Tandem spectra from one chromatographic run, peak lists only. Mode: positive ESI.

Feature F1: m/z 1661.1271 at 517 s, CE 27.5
<pre>
146.9823	48
623.5045	11
645.4872	91
646.4909	50
671.5025	100
672.5056	59
769.4814	30
770.4820	20
795.4956	35
796.5015	24
828.5546	19
829.5580	14
854.5690	15
855.5771	14
</pre>

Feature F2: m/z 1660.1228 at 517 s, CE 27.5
<pre>
146.9822	28
198.0895	8
513.2370	5
577.5660	4
623.5049	10
645.4868	94
649.5193	10
671.5026	100
672.5079	3
701.5601	4
769.4787	33
795.4947	36
828.5506	19
854.5680	19
</pre>

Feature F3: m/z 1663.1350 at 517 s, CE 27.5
<pre>
146.9822	54
184.0739	100
198.0892	17
645.4858	62
646.4916	89
647.4980	49
648.4995	18
671.5013	80
672.5042	84
673.5139	34
769.4824	28
770.4869	23
795.4930	18
796.4993	35
</pre>

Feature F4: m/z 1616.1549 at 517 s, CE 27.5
<pre>
124.9998	4
146.9822	2
184.0739	100
185.0776	13
186.0780	6
198.0893	4
390.0321	2
433.7965	3
577.5680	5
645.4911	4
671.5068	4
701.5630	5
761.6390	2
1203.0752	2
</pre>

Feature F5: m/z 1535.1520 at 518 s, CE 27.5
<pre>
125.0003	4
184.0739	100
185.0770	4
</pre>

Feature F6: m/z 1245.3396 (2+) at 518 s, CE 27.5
<pre>
577.5630	17
645.4875	100
646.4921	62
671.5013	57
672.5060	40
701.5573	18
769.4796	55
770.4808	35
795.4970	28
796.4992	15
828.5562	33
829.5504	25
854.5705	28
855.5729	14
</pre>

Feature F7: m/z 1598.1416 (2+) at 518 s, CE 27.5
<pre>
577.5640	33
645.4846	100
646.4888	43
666.4922	55
671.5052	53
701.5566	43
733.4845	28
769.4792	64
770.4819	26
792.5856	49
806.5690	52
828.5567	51
854.5726	41
1347.5569	29
</pre>

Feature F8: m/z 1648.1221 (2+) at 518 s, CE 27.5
<pre>
577.5660	15
645.4872	100
646.4870	34
671.5026	44
672.5114	23
701.5557	27
760.6320	21
769.4799	54
770.4870	18
795.4926	25
828.5519	50
829.5588	32
854.5641	23
855.5727	13
</pre>

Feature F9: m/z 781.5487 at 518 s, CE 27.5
<pre>
86.0968	4
91.9485	4
91.9544	3
184.0739	100
185.0777	13
212.1064	4
264.8903	2
268.9515	2
</pre>

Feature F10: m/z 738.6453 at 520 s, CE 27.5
<pre>
86.0967	4
184.0740	100
</pre>

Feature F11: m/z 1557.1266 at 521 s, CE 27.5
<pre>
146.9818	46
184.0739	100
302.7069	20
472.2164	21
542.4875	91
568.5111	38
577.5661	44
578.5645	23
645.4932	39
666.4896	83
671.5009	71
725.5648	32
795.4991	34
1362.8025	26
</pre>

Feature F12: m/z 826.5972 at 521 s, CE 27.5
<pre>
86.0970	4
91.9492	10
91.9555	2
184.0739	100
</pre>

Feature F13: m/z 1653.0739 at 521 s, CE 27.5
<pre>
146.9818	57
184.0736	55
203.8334	19
224.5233	21
264.6425	21
267.4542	20
283.5816	22
312.6343	23
383.2459	24
577.5635	49
645.4896	100
646.4939	64
671.5019	49
769.4861	32
</pre>

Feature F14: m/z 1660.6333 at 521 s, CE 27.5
<pre>
146.9822	33
198.0895	7
577.5669	10
623.5090	11
645.4866	98
646.4936	7
649.5195	8
671.5023	100
672.5115	9
701.5591	10
769.4770	34
795.4965	36
828.5558	11
854.5731	21
</pre>

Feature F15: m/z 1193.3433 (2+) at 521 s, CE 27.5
<pre>
203.3500	39
376.0192	37
542.4921	85
577.5679	48
605.1230	37
645.4838	80
666.4833	100
671.5117	60
672.5045	45
701.5616	78
760.6332	62
761.0062	39
855.1957	52
1306.2307	52
</pre>

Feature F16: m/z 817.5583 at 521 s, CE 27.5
<pre>
86.0966	15
91.9513	27
113.8861	6
146.9824	15
153.1275	6
184.0739	100
185.0774	11
366.0464	8
634.4901	19
653.5255	7
</pre>

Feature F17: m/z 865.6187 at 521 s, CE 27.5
<pre>
91.9507	100
91.9558	22
110.0160	20
184.0740	66
317.9396	21
335.0494	23
549.8293	31
</pre>

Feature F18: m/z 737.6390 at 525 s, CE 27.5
<pre>
86.0966	4
184.0739	100
</pre>

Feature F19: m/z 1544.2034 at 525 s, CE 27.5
<pre>
123.4945	4
146.9814	8
181.3448	4
184.0739	100
185.0771	9
191.0376	5
242.7801	5
267.3798	5
577.5649	22
578.5669	16
621.4865	12
701.5682	10
702.5558	13
1103.5529	7
</pre>

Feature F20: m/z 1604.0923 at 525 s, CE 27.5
<pre>
140.8436	8
146.9818	28
148.4409	7
157.7982	8
162.9555	10
184.0738	100
206.2718	12
221.2352	10
292.6664	11
388.9806	14
526.3314	26
621.4909	39
1228.2076	15
</pre>

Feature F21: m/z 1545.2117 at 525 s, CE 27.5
<pre>
125.0001	4
146.9816	5
184.0738	100
185.0770	6
197.3470	3
217.9690	3
222.0096	3
227.4771	4
363.5179	5
385.9101	5
578.5664	5
621.4882	7
702.5485	5
881.9327	5
</pre>

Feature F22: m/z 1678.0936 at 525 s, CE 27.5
<pre>
123.5913	33
144.2285	36
151.8084	39
182.4318	46
184.0735	60
214.7836	44
621.4919	100
858.0139	66
1223.5615	88
1489.5863	75
</pre>

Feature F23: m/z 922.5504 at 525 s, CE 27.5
<pre>
72.1043	32
91.9482	60
91.9541	100
136.0116	47
671.5013	74
749.9962	45
865.1277	47
</pre>

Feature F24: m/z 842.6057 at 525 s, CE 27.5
<pre>
74.9091	3
86.0968	8
91.9486	17
91.9549	11
113.8939	3
170.1575	3
184.0738	100
258.0631	3
323.1529	4
461.6801	4
633.1062	4
697.1436	4
</pre>

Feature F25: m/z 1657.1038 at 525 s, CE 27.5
<pre>
123.5277	4
182.9637	4
184.0738	100
185.0767	8
196.0807	7
247.9195	5
404.9139	6
552.9566	6
621.4832	10
622.5020	7
747.4899	7
831.5818	9
</pre>

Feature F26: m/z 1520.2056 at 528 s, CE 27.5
<pre>
125.0006	2
184.0739	100
782.5679	2
</pre>

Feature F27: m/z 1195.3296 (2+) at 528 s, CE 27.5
<pre>
313.2748	4
599.5082	8
600.5125	2
621.4874	100
622.4911	29
745.4802	44
746.4819	12
804.5537	47
805.5576	15
1180.4497	2
</pre>

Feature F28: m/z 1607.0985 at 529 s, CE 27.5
<pre>
125.0004	2
170.1557	3
171.5586	3
184.0740	100
185.0772	5
196.2290	3
235.4436	3
705.1743	4
817.0361	4
</pre>

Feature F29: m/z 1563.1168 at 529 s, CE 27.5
<pre>
125.0002	3
184.0739	100
198.0890	2
621.4894	3
782.5713	5
</pre>

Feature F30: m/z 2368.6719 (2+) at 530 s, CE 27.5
<pre>
489.2390	3
599.5065	6
621.4869	91
622.4904	20
745.4797	65
746.4829	15
782.5691	3
796.5850	4
804.5538	100
805.5575	25
806.5600	2
1586.1223	9
1587.1311	5
</pre>

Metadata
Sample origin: Mus musculus
Instrument: Thermo Q Exactive Orbitrap
This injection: treatment: vehicle; material: blood plasma; medium: control diet; chromatography: Reversed phase; Thermo Acclaim C30 (150 x 2.1mm,3um); sample source: Plasma; diet: ctrl
Study: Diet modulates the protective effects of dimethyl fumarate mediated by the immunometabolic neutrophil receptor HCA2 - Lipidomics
